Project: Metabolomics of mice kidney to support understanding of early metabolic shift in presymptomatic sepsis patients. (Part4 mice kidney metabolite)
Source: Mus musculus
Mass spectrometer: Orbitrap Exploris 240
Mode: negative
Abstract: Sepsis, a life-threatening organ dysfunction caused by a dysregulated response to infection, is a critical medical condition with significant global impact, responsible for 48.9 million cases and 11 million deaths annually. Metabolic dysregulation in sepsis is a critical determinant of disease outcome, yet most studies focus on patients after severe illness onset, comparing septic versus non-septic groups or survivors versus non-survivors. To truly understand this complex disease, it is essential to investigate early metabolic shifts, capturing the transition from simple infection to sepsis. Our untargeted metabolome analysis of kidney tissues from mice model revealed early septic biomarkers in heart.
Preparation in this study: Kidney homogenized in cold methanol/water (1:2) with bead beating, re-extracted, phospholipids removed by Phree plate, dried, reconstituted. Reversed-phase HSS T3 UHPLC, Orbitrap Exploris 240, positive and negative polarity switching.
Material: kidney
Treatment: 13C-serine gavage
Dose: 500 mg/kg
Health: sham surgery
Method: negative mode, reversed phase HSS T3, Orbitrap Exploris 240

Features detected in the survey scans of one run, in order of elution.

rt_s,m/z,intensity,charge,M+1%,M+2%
7,195.811,1.2e5,-,-,-
7,328.894,4.8e4,-,-,-
7,169.834,4.8e4,-,-,-
8,219.845,2.2e5,-,-,-
8,221.842,1.4e5,-,-,-
8,165.844,8.1e4,-,-,-
8,255.822,6.6e4,-,-,-
8,159.897,5.5e4,-,-,-
8,265.851,4.9e4,-,-,-
10,161.850,2.7e5,-,-,-
10,197.808,1.5e5,-,-,-
10,199.805,7.7e4,-,-,-
10,257.819,6.7e4,-,-,-
10,213.915,1.6e5,-,-,-
11,163.847,2.6e5,-,-,-
11,209.834,2.2e5,-,-,-
12,228.846,7.7e4,-,-,-
12,184.957,5.8e4,-,-,-
12,230.843,5.4e4,-,-,-
12,242.887,5.3e4,-,-,-
13,167.928,2.9e5,-,-,-
13,219.863,1.8e5,-,-,-
13,129.867,1.6e5,-,-,-
13,133.907,1.5e5,-,-,-
13,189.871,1.4e5,-,-,-
13,169.925,8.7e4,-,-,-
13,234.924,5.9e4,-,-,-
14,187.874,2.0e5,-,-,-
14,123.878,1.0e5,-,-,-
14,148.879,1.0e5,-,-,-
14,213.873,9.9e4,-,-,-
14,143.884,9.3e4,-,-,-
14,252.916,8.6e4,-,-,-
14,122.894,6.7e4,-,-,-
14,210.880,5.7e4,-,-,-
15,238.875,1.1e5,-,-,-
15,91.912,1.1e5,-,-,-
15,145.881,7.4e4,-,-,-
16,230.766,7.7e4,-,-,-
16,226.900,6.8e4,-,-,-
17,656.715,2.9e5,1,29,14
17,232.764,1.0e5,-,-,-
17,654.720,8.5e4,1,30,-
17,498.784,7.5e4,1,17,-
17,87.925,5.1e4,-,-,-
18,68.996,2.9e5,-,-,-
18,348.859,2.4e5,-,-,-
18,152.979,1.2e5,-,-,-
18,274.859,1.0e5,1,20,-
18,257.914,8.8e4,-,-,-
18,453.786,8.7e4,1,22,-
18,145.941,8.4e4,-,-,-
18,138.860,6.2e4,-,-,-
18,98.907,3.3e5,-,-,-
18,180.900,2.9e5,-,-,-
18,344.866,2.7e5,1,15,21
18,511.793,2.6e5,1,26,8
18,465.787,2.4e5,1,34,17
18,136.910,2.3e5,-,-,-
18,326.830,2.1e5,1,9,32
18,308.864,2.0e5,-,-,-
18,144.943,1.6e5,-,-,-
18,154.947,1.6e5,-,-,-
18,494.790,1.6e5,1,23,47
18,349.867,1.4e5,1,12,-
18,196.941,1.2e5,-,-,-
18,362.875,1.2e5,1,33,-
18,182.897,1.1e5,-,-,-
18,482.790,1.0e5,1,25,56
18,334.838,1.0e5,-,-,-
18,611.718,1.0e5,1,37,24
18,416.797,1.0e5,1,20,37
18,188.933,1.0e5,-,-,-
18,100.905,8.4e4,-,-,-
18,100.953,8.3e4,-,-,-
18,232.931,8.2e4,-,-,-
18,262.858,8.1e4,-,-,-
18,200.933,8.0e4,-,-,-
18,334.863,8.0e4,-,-,-
18,554.719,7.9e4,1,27,60
18,316.870,7.7e4,1,16,35
18,335.862,7.0e4,-,-,-
18,408.788,6.6e4,-,-,-
18,270.866,6.6e4,-,-,-
18,189.932,6.5e4,-,-,-
18,298.835,6.4e4,-,-,-
18,280.869,6.4e4,-,-,-
18,92.920,6.4e4,-,-,-
18,121.913,6.3e4,-,-,-
18,188.942,6.1e4,-,-,-
18,330.887,6.1e4,-,-,-
18,321.872,5.9e4,-,-,-
18,340.854,5.6e4,-,-,-
18,147.939,5.4e4,-,-,-
18,203.906,5.3e4,-,-,-
18,342.871,5.0e4,-,-,-
18,509.797,5.0e4,-,-,-
18,420.790,4.8e4,-,-,-
18,229.937,4.8e4,-,-,-
19,307.856,2.3e5,-,-,-
19,239.903,1.9e5,-,-,-
19,126.881,1.2e5,-,-,-
19,197.940,1.1e5,-,-,-
19,100.904,8.8e4,-,-,-
19,128.878,8.4e4,-,-,-
19,138.907,7.9e4,-,-,-
19,210.885,7.8e4,-,-,-
19,148.919,7.3e4,-,-,-
19,207.919,6.3e4,-,-,-
19,159.887,5.8e4,-,-,-
19,104.929,5.5e4,-,-,-
19,197.890,5.3e4,-,-,-
19,163.929,4.8e4,-,-,-
20,170.941,3.0e5,-,-,-
20,461.795,1.4e5,-,-,-
22,136.863,3.7e5,-,-,-
22,159.869,1.0e5,-,-,-
22,234.761,7.1e4,-,-,-
22,178.880,6.4e4,-,-,-
23,199.936,7.3e4,-,-,-
23,142.947,5.6e4,-,-,-
30,68.996,3.3e5,-,-,-
31,463.794,1.2e5,-,-,-
37,226.900,7.0e4,-,-,-
40,89.024,3.2e5,-,-,-
40,315.864,9.2e4,-,-,-
42,102.934,8.2e4,-,-,-
43,257.819,5.5e4,-,-,-
44,68.996,3.9e5,-,-,-
46,102.949,3.2e5,-,-,-
46,116.929,2.2e5,-,-,-
47,352.853,8.6e4,-,-,-
47,123.902,1.9e5,-,-,-
47,155.910,6.4e4,-,-,-
47,237.930,5.0e4,-,-,-
48,145.881,6.8e4,-,-,-
49,68.996,4.0e5,-,-,-
49,143.884,1.1e5,-,-,-
49,213.873,1.1e5,-,-,-
49,240.872,5.7e4,-,-,-
50,89.024,3.4e5,-,-,-
50,102.934,8.9e4,-,-,-
50,103.920,5.9e4,-,-,-
51,153.913,1.9e5,-,-,-
51,265.890,1.0e5,-,-,-
52,100.934,3.9e5,-,-,-
52,129.936,3.3e5,-,-,-
52,161.850,2.4e5,-,-,-
52,187.874,2.2e5,-,-,-
52,199.899,2.2e5,-,-,-
52,219.863,2.1e5,-,-,-
52,189.871,2.1e5,-,-,-
52,209.834,2.0e5,-,-,-
52,223.902,1.6e5,-,-,-
52,238.875,1.5e5,-,-,-
52,133.907,1.3e5,-,-,-
52,148.879,1.3e5,-,-,-
52,144.923,1.2e5,-,-,-
52,123.878,1.1e5,-,-,-
52,293.885,1.1e5,-,-,-
52,85.947,1.1e5,-,-,-
52,248.904,1.1e5,-,-,-
52,275.918,1.1e5,-,-,-
52,252.916,8.6e4,-,-,-
52,228.846,8.3e4,-,-,-
52,119.908,8.1e4,-,-,-
52,210.879,7.9e4,-,-,-
52,165.844,7.4e4,-,-,-
52,242.887,7.1e4,-,-,-
52,171.879,5.0e4,-,-,-
52,151.897,4.9e4,-,-,-
53,129.867,1.8e5,-,-,-
53,230.843,5.5e4,-,-,-
53,283.856,7.3e4,-,-,-
54,102.934,7.8e4,-,-,-
55,169.907,8.2e4,-,-,-
55,187.861,7.5e4,-,-,-
55,153.900,5.5e4,-,-,-
55,157.872,2.7e5,-,-,-
55,162.839,2.0e5,-,-,-
55,160.842,1.9e5,-,-,-
55,136.863,1.8e5,-,-,-
55,126.881,1.6e5,-,-,-
55,170.871,1.2e5,-,-,-
55,334.838,9.2e4,1,21,39
55,172.868,8.2e4,-,-,-
55,128.878,8.1e4,-,-,-
55,164.836,6.0e4,-,-,-
55,138.907,5.2e4,-,-,-
55,183.848,4.9e4,-,-,-
56,141.913,6.1e4,-,-,-
57,163.847,2.4e5,-,-,-
57,197.808,9.9e4,-,-,-
57,195.811,9.5e4,-,-,-
57,199.805,6.0e4,-,-,-
57,285.853,4.8e4,-,-,-
57,102.949,3.2e5,-,-,-
57,116.929,2.0e5,-,-,-
57,102.934,6.9e4,-,-,-
57,158.908,5.7e4,-,-,-
59,246.965,6.0e4,-,-,-
59,255.822,5.7e4,-,-,-
59,220.909,7.5e4,-,-,-
59,157.863,4.9e4,-,-,-
59,210.950,4.8e4,-,-,-
60,179.936,2.2e5,-,-,-
60,233.931,1.7e5,1,13,-
60,296.877,6.9e4,-,-,-
61,163.941,3.2e5,-,-,-
61,131.984,3.2e5,-,-,-
61,129.936,3.0e5,-,-,-
61,386.939,3.0e5,-,-,-
61,312.903,2.5e5,-,-,-
61,418.893,2.0e5,1,21,23
61,143.935,1.7e5,-,-,-
61,516.897,1.6e5,1,39,45
61,289.949,1.5e5,1,22,24
61,387.940,1.4e5,-,-,-
61,275.906,1.4e5,-,-,-
61,388.937,1.4e5,1,27,-
61,178.949,1.3e5,-,-,-
61,532.874,1.3e5,1,34,-
61,115.990,1.2e5,-,-,-
61,116.986,1.2e5,-,-,-
61,320.886,1.2e5,-,-,-
61,340.946,1.1e5,-,-,-
61,434.867,1.0e5,1,27,34
61,303.913,9.9e4,-,-,-
61,173.926,9.9e4,-,-,-
61,102.989,9.6e4,-,-,-
61,244.964,8.9e4,-,-,-
61,85.947,8.4e4,-,-,-
61,262.930,7.8e4,-,-,-
61,548.849,7.7e4,-,-,-
61,117.936,7.0e4,-,-,-
61,341.947,5.8e4,-,-,-
61,276.954,5.7e4,-,-,-
61,86.994,5.1e4,-,-,-
61,260.919,4.9e4,-,-,-
61,285.937,4.9e4,-,-,-
61,312.917,4.8e4,-,-,-
61,264.927,4.8e4,-,-,-
61,304.908,3.9e5,1,22,23
61,304.871,3.7e5,1,16,51
61,302.874,3.2e5,1,14,-
61,314.900,1.6e5,-,-,-
61,316.898,1.1e5,-,-,-
61,325.881,1.0e5,-,-,-
61,274.879,9.4e4,-,-,-
61,110.943,9.2e4,-,-,-
61,154.933,8.7e4,-,-,-
61,144.904,8.5e4,-,-,-
61,276.876,8.5e4,1,30,65
61,327.877,8.2e4,-,-,-
61,205.936,6.7e4,-,-,-
61,161.926,6.3e4,-,-,-
61,284.908,6.1e4,-,-,-
61,188.894,6.1e4,-,-,-
61,308.867,6.1e4,-,-,-
61,566.625,5.8e4,-,-,-
61,268.913,5.8e4,-,-,-
61,329.876,5.7e4,-,-,-
61,100.914,5.6e4,-,-,-
61,156.930,5.6e4,-,-,-
61,112.940,5.3e4,-,-,-
61,190.891,4.8e4,-,-,-
62,102.949,3.0e5,-,-,-
62,294.880,1.2e5,-,-,-
62,178.865,8.0e4,-,-,-
63,625.186,2.1e5,-,-,-
64,259.022,1.4e5,-,-,-
64,98.907,9.5e4,-,-,-
64,226.966,2.1e5,-,-,-
64,84.991,1.2e5,-,-,-
64,394.890,8.7e4,-,-,-
65,176.936,3.9e5,-,-,-
65,145.098,3.6e5,-,-,-
65,284.916,2.8e5,-,-,-
65,130.958,2.3e5,-,-,-
65,194.946,2.1e5,-,-,-
65,146.946,1.9e5,-,-,-
65,328.880,9.1e4,-,-,-
65,258.916,8.4e4,-,-,-
65,232.130,6.5e4,-,-,-
66,98.974,1.4e5,-,-,-
66,260.999,3.3e5,-,-,-
66,132.946,2.8e5,-,-,-
66,276.972,1.9e5,-,-,-
66,274.887,1.2e5,-,-,-
66,258.038,1.1e5,-,-,-
67,120.012,2.5e5,-,-,-
67,157.863,1.1e5,-,-,-
67,177.845,6.1e4,-,-,-
68,163.847,3.9e5,-,-,-
68,161.850,3.9e5,-,-,-
68,191.995,3.8e5,-,-,-
68,209.834,3.8e5,-,-,-
68,307.151,3.2e5,-,-,-
68,155.866,2.6e5,-,-,-
68,259.940,2.2e5,-,-,-
68,216.135,2.1e5,-,-,-
68,165.844,1.5e5,-,-,-
68,203.087,1.3e5,-,-,-
68,201.071,1.1e5,-,-,-
68,107.045,1.1e5,-,-,-
68,203.074,8.7e4,-,-,-
68,125.005,7.3e4,-,-,-
68,88.040,4.0e5,-,-,-
68,125.873,3.2e5,-,-,-
68,157.014,2.6e5,-,-,-
68,127.870,2.4e5,-,-,-
68,163.025,2.3e5,-,-,-
68,221.984,2.2e5,-,-,-
68,79.957,2.1e5,-,-,-
68,291.048,1.7e5,-,-,-
68,499.051,1.7e5,-,-,-
68,260.125,9.1e4,-,-,-
68,196.895,7.9e4,-,-,-
69,191.067,3.7e5,-,-,-
69,133.014,3.3e5,-,-,-
69,72.993,2.6e5,-,-,-
69,178.815,1.9e5,-,-,-
69,257.819,1.7e5,-,-,-
69,255.822,1.6e5,-,-,-
69,85.030,1.5e5,-,-,-
69,147.030,1.5e5,-,-,-
69,115.004,1.4e5,-,-,-
69,239.844,1.4e5,-,-,-
69,215.869,1.3e5,-,-,-
69,269.938,1.3e5,-,-,-
69,217.866,1.2e5,-,-,-
69,114.020,1.1e5,-,-,-
69,296.021,1.0e5,-,-,-
69,138.860,7.0e4,-,-,-
70,214.049,3.1e5,-,-,-
70,142.944,2.8e5,-,-,-
70,387.078,2.6e5,-,-,-
70,229.012,2.3e5,-,-,-
70,218.078,2.0e5,-,-,-
70,221.903,1.9e5,-,-,-
70,205.035,1.8e5,-,-,-
70,158.931,1.6e5,-,-,-
70,176.817,1.5e5,-,-,-
70,144.952,1.2e5,-,-,-
70,168.981,9.0e4,-,-,-
70,222.992,9.0e4,-,-,-
70,316.082,8.8e4,-,-,-
70,210.910,8.5e4,-,-,-
70,241.002,8.3e4,-,-,-
70,231.009,6.3e4,-,-,-
70,129.936,3.6e5,-,-,-
70,217.120,1.8e5,-,-,-
70,177.913,1.6e5,-,-,-
70,274.974,1.2e5,-,-,-
70,85.947,1.2e5,-,-,-
70,100.934,1.0e5,-,-,-
70,259.013,9.4e4,-,-,-
70,203.937,8.9e4,-,-,-
70,155.937,7.0e4,-,-,-
70,209.030,7.0e4,-,-,-
70,113.942,7.0e4,-,-,-
70,223.900,6.1e4,-,-,-
70,97.947,5.2e4,-,-,-
71,389.094,2.5e5,-,-,-
71,289.974,2.0e5,-,-,-
71,198.061,1.8e5,-,-,-
71,274.141,1.6e5,-,-,-
71,161.057,1.1e5,-,-,-
71,75.009,1.1e5,-,-,-
71,201.052,9.7e4,-,-,-
71,228.063,6.1e4,-,-,-
72,258.979,3.1e5,-,-,-
72,307.115,1.8e5,-,-,-
72,225.099,1.8e5,-,-,-
72,159.030,1.3e5,-,-,-
72,127.051,1.0e5,-,-,-
72,299.919,9.6e4,-,-,-
72,202.084,3.7e5,1,19,-
72,253.057,2.3e5,-,-,-
72,91.004,1.9e5,-,-,-
72,273.029,6.0e4,-,-,-
72,277.973,4.9e4,-,-,-
73,399.095,3.6e5,-,-,-
73,293.049,2.5e5,-,-,-
73,129.019,2.4e5,-,-,-
73,156.078,1.6e5,-,-,-
73,171.041,1.1e5,-,-,-
73,322.095,9.7e4,-,-,-
73,397.079,9.6e4,-,-,-
73,235.942,8.5e4,-,-,-
73,242.052,7.8e4,-,-,-
74,245.971,3.3e5,-,-,-
74,286.974,2.9e5,-,-,-
74,366.109,2.8e5,-,-,-
74,347.018,2.8e5,-,-,-
74,315.081,2.2e5,-,-,-
74,242.080,2.0e5,-,-,-
74,246.073,1.6e5,-,-,-
74,143.035,1.4e5,-,-,-
74,75.009,1.3e5,-,-,-
